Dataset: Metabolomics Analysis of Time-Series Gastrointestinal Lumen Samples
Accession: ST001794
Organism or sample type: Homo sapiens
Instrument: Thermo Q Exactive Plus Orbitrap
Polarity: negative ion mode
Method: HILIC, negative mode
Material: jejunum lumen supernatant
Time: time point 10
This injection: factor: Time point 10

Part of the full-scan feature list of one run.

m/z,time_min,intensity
216.908,10.06,2.7e5
289.023,10.06,2.4e5
451.054,10.06,1.3e5
163.023,10.06,8.3e4
89.023,10.07,3.4e5
427.099,10.07,9.7e4
87.007,10.07,9.2e4
355.087,10.07,3.5e5
112.984,10.08,2.9e5
145.097,10.08,1.4e5
499.213,10.08,1.2e5
375.137,10.08,9.4e4
405.101,10.09,9.1e4
375.125,10.10,1.2e5
116.927,10.11,1.8e5
70.997,10.11,1.4e5
386.938,10.11,5.4e5
387.939,10.11,2.6e5
373.010,10.11,2.1e5
388.935,10.11,2.1e5
665.213,10.11,1.2e5
86.992,10.11,1.1e5
173.925,10.11,1.1e5
502.916,10.11,9.4e4
701.190,10.11,9.2e4
262.929,10.12,3.0e5
305.035,10.12,2.3e5
259.030,10.12,1.1e5
276.953,10.12,1.1e5
61.987,10.12,1.1e5
96.959,10.12,4.3e5
500.918,10.12,1.4e5
148.948,10.13,1.4e5
161.978,10.13,1.3e5
264.927,10.13,1.6e5
102.987,10.13,1.2e5
322.940,10.14,1.3e5
112.984,10.15,2.8e5
246.959,10.15,1.0e5
96.959,10.17,2.8e5
226.965,10.17,1.7e5
89.023,10.17,3.3e5
132.866,10.18,1.5e5
116.927,10.19,1.2e5
116.927,10.19,9.7e4
132.866,10.20,1.5e5
146.937,10.20,1.3e5
162.838,10.21,8.6e4
130.982,10.23,4.3e5
549.166,10.23,2.4e5
539.137,10.23,1.9e5
114.987,10.25,1.9e5
146.937,10.25,1.4e5
160.840,10.26,1.1e5
162.838,10.26,9.6e4
191.102,10.26,9.2e4
170.832,10.27,8.9e4
89.023,10.28,3.5e5
112.984,10.28,3.5e5
96.959,10.28,1.4e5
130.982,10.29,2.4e5
160.975,10.29,3.2e5
146.937,10.29,1.7e5
191.104,10.29,1.1e5
89.023,10.30,2.6e5
96.959,10.30,1.4e5
191.045,10.30,1.2e5
191.047,10.30,1.2e5
383.118,10.31,5.8e5
135.028,10.31,2.0e5
193.059,10.31,1.8e5
89.023,10.31,3.3e5
191.008,10.31,1.1e5
133.013,10.33,9.4e4
132.866,10.35,2.5e5
191.006,10.35,9.2e4
146.937,10.37,2.1e5
89.023,10.37,3.2e5
160.975,10.37,1.7e5
132.866,10.38,2.4e5
162.838,10.38,1.3e5
89.023,10.39,3.1e5
75.007,10.40,9.1e4
405.100,10.40,6.1e5
135.028,10.40,1.3e5
249.014,10.40,1.2e5
259.043,10.41,4.9e5
112.984,10.41,4.3e5
132.866,10.41,2.9e5
276.033,10.41,1.1e5
102.947,10.41,9.5e4
146.937,10.43,2.4e5
146.960,10.43,2.3e5
89.023,10.43,3.0e5
288.936,10.44,1.7e5
126.879,10.44,1.1e5
132.866,10.45,2.6e5
321.013,10.45,2.6e5
75.007,10.45,9.2e4
146.960,10.46,3.1e5
132.866,10.46,2.4e5
178.948,10.46,1.7e5
165.039,10.46,3.4e5
102.947,10.48,1.1e5
304.913,10.48,6.3e5
89.023,10.48,3.1e5
146.937,10.49,2.7e5
158.977,10.49,4.5e5
146.960,10.49,3.1e5
89.023,10.49,2.9e5
132.866,10.49,2.4e5
434.871,10.49,1.5e5
146.937,10.50,3.1e5
372.900,10.50,1.1e5
450.971,10.50,9.4e4
146.937,10.52,3.3e5
89.023,10.52,2.9e5
132.866,10.52,2.5e5
102.947,10.52,1.2e5
136.908,10.52,9.4e4
89.023,10.53,2.8e5
126.879,10.54,1.6e5
146.937,10.54,3.3e5
158.977,10.56,3.3e5
102.947,10.56,1.3e5
146.937,10.56,3.4e5
146.937,10.59,3.7e5
89.023,10.59,3.1e5
242.943,10.59,1.7e5
158.977,10.59,2.8e5
112.984,10.60,4.3e5
146.937,10.60,3.8e5
126.879,10.60,1.6e5
146.937,10.61,3.9e5
146.960,10.61,2.2e5
165.039,10.62,3.1e5
162.838,10.63,1.8e5
128.876,10.63,1.1e5
89.023,10.64,3.2e5
102.947,10.64,1.5e5
136.908,10.64,9.6e4
158.977,10.64,2.4e5
162.838,10.64,1.8e5
146.937,10.65,4.0e5
89.023,10.65,2.8e5
128.876,10.65,1.2e5
146.937,10.67,4.0e5
102.947,10.67,1.5e5
162.838,10.67,2.0e5
89.023,10.67,2.7e5
128.877,10.67,1.1e5
126.879,10.70,1.8e5
75.007,10.70,8.8e4
146.960,10.70,1.8e5
165.039,10.70,2.7e5
112.984,10.71,4.1e5
146.937,10.72,4.2e5
89.023,10.73,2.9e5
128.877,10.75,1.3e5
126.879,10.75,2.0e5
146.937,10.75,4.6e5
162.838,10.76,2.7e5
165.039,10.79,2.3e5
146.960,10.79,1.5e5
136.909,10.80,8.4e4
146.937,10.80,4.6e5
126.879,10.80,1.9e5
89.023,10.81,3.0e5
102.947,10.81,1.7e5
136.908,10.81,1.0e5
146.960,10.81,1.6e5
320.885,10.81,1.6e5
162.838,10.82,2.7e5
126.879,10.82,2.0e5
165.039,10.83,2.2e5
128.876,10.83,1.3e5
89.023,10.85,2.7e5
195.050,10.86,2.9e5
102.947,10.86,1.6e5
146.937,10.86,4.6e5
162.838,10.86,2.6e5
128.876,10.86,1.2e5
126.879,10.87,2.1e5
89.023,10.89,2.8e5
146.937,10.91,4.9e5
126.879,10.91,1.9e5
102.947,10.91,1.8e5
128.877,10.91,1.3e5
162.838,10.92,2.9e5
146.937,10.95,5.1e5
126.879,10.95,1.9e5
160.841,10.95,3.3e5
162.838,10.95,3.0e5
102.947,10.96,1.9e5
146.937,10.98,5.0e5
146.937,11.00,5.0e5
162.838,11.00,2.9e5
102.947,11.00,1.8e5
89.023,11.00,2.8e5
136.908,11.01,9.6e4
128.876,11.01,1.2e5
165.039,11.01,1.7e5
126.879,11.02,1.9e5
102.947,11.02,2.1e5
89.023,11.03,2.5e5
160.841,11.05,3.6e5
89.023,11.06,2.8e5
128.876,11.06,1.4e5
146.937,11.06,5.3e5
162.838,11.06,3.9e5
126.879,11.06,2.2e5
89.023,11.08,3.0e5
162.838,11.09,4.3e5
126.879,11.09,2.3e5
128.876,11.09,1.4e5
136.908,11.10,9.8e4
89.023,11.11,3.1e5
75.007,11.11,8.4e4
146.937,11.12,5.6e5
162.838,11.12,4.7e5
126.879,11.12,2.3e5
89.023,11.12,2.8e5
136.908,11.13,9.7e4
102.947,11.14,1.9e5
165.039,11.15,1.3e5
128.876,11.16,1.3e5
89.023,11.17,2.7e5
102.947,11.17,2.0e5
146.937,11.18,5.5e5
128.876,11.18,1.6e5
162.838,11.20,5.8e5
146.937,11.20,5.5e5
126.879,11.20,2.4e5
102.947,11.20,2.1e5
128.876,11.20,1.5e5
162.838,11.23,5.1e5
146.937,11.23,5.5e5
89.023,11.25,2.6e5
146.937,11.26,5.5e5
102.947,11.26,2.0e5
126.879,11.27,2.4e5
160.841,11.28,6.5e5
162.838,11.28,6.1e5
112.984,11.28,4.9e5
170.832,11.28,2.8e5
168.835,11.28,1.8e5
128.876,11.28,1.7e5
126.879,11.29,2.4e5
102.947,11.29,2.2e5
136.908,11.29,1.1e5
128.876,11.31,1.5e5
146.937,11.32,5.8e5
136.908,11.32,1.1e5
146.937,11.33,5.8e5
128.876,11.33,1.5e5
146.937,11.35,6.0e5
102.947,11.35,2.1e5
162.838,11.36,5.6e5
152.977,11.36,1.2e5
146.937,11.37,5.9e5
128.876,11.37,1.5e5
162.838,11.38,6.0e5
126.879,11.38,2.5e5
162.838,11.39,6.1e5
128.877,11.39,1.5e5
152.977,11.42,1.2e5
136.908,11.42,1.1e5
126.879,11.43,2.5e5
102.947,11.44,2.2e5
152.977,11.44,1.5e5
162.838,11.44,5.8e5
146.937,11.44,6.0e5
89.023,11.47,2.9e5
126.879,11.48,2.7e5
172.829,11.49,1.4e5
152.977,11.50,1.7e5
89.023,11.51,2.1e5
146.937,11.52,6.4e5
162.838,11.53,6.4e5
152.977,11.55,1.8e5
136.908,11.55,1.1e5
152.977,11.56,1.7e5
146.937,11.57,6.3e5
126.879,11.57,2.7e5
128.877,11.57,1.7e5
75.007,11.57,8.3e4
96.968,11.57,8.3e4
152.977,11.59,2.1e5
126.879,11.63,2.6e5
146.937,11.63,6.7e5
128.877,11.64,1.6e5
102.947,11.65,2.5e5
126.879,11.68,2.4e5
96.968,11.68,8.5e4
146.937,11.69,6.6e5
136.908,11.69,1.2e5
102.947,11.69,2.5e5
152.977,11.70,2.6e5
154.973,11.70,3.5e5
152.977,11.72,2.6e5
230.955,11.74,6.2e5
136.862,11.74,1.6e5
146.937,11.75,6.7e5
132.866,11.75,5.3e5
128.877,11.75,1.7e5
126.879,11.75,2.8e5
128.973,11.75,1.2e5
89.023,11.76,2.5e5
102.947,11.76,2.5e5
256.954,11.77,6.4e5
154.973,11.77,3.6e5
172.867,11.77,2.2e5
204.955,11.77,1.9e5
228.959,11.77,1.7e5
206.972,11.78,5.3e5
152.977,11.78,2.5e5
75.007,11.81,8.6e4
152.977,11.82,2.4e5
136.908,11.83,1.2e5
134.864,11.87,4.0e5
170.869,11.87,3.3e5
128.877,11.87,1.7e5
146.937,11.88,6.7e5
126.879,11.89,2.5e5
154.973,11.92,2.4e5
152.977,11.93,1.8e5
146.937,11.95,6.1e5
178.956,11.96,9.2e4
126.879,11.96,2.4e5
128.877,11.96,1.6e5
146.937,12.02,5.9e5
102.947,12.02,2.2e5
102.955,12.03,8.8e4
126.879,12.04,2.3e5
102.947,12.05,2.0e5
96.968,12.05,8.9e4
102.955,12.06,9.8e4
126.879,12.07,2.3e5
102.947,12.07,1.9e5
102.955,12.09,1.1e5
158.845,12.11,8.8e4
89.023,12.12,2.6e5
102.947,12.12,1.9e5
180.898,12.13,2.1e5
126.879,12.15,2.3e5
102.947,12.15,1.9e5
128.877,12.15,1.4e5
102.955,12.17,1.2e5
146.937,12.17,5.3e5
126.879,12.17,2.1e5
102.947,12.19,2.1e5
102.955,12.19,1.3e5
128.877,12.19,1.4e5
102.947,12.22,1.9e5
102.947,12.23,1.8e5
128.877,12.24,1.3e5
96.968,12.24,8.5e4
126.879,12.24,2.0e5
102.947,12.28,1.8e5
128.877,12.29,1.3e5
136.908,12.29,1.0e5
102.955,12.30,1.6e5
102.947,12.31,1.8e5
126.879,12.31,1.9e5
126.879,12.33,1.9e5
96.968,12.33,9.1e4
102.955,12.34,1.6e5
128.877,12.36,1.3e5
146.937,12.36,4.6e5
102.947,12.37,1.7e5
92.926,12.38,9.6e4
126.879,12.39,1.8e5
89.023,12.40,3.1e5
146.937,12.41,4.4e5
102.947,12.41,1.7e5
136.908,12.41,1.0e5
146.937,12.46,4.2e5
128.877,12.46,1.1e5
61.987,12.49,9.6e4
126.879,12.49,1.8e5
158.845,12.49,9.5e4
164.835,12.49,4.7e5
92.926,12.50,1.2e5
102.955,12.50,2.1e5
128.877,12.50,1.1e5
146.937,12.51,4.0e5
96.968,12.52,8.5e4
92.926,12.52,1.3e5
146.937,12.54,4.0e5
94.924,12.55,8.7e4
258.915,12.55,9.6e4
128.877,12.57,9.3e4
126.879,12.57,1.6e5
146.937,12.58,3.9e5
75.007,12.60,8.7e4
126.879,12.61,1.5e5
94.924,12.61,9.7e4
102.947,12.62,1.3e5
164.926,12.62,1.1e5
146.937,12.62,3.7e5
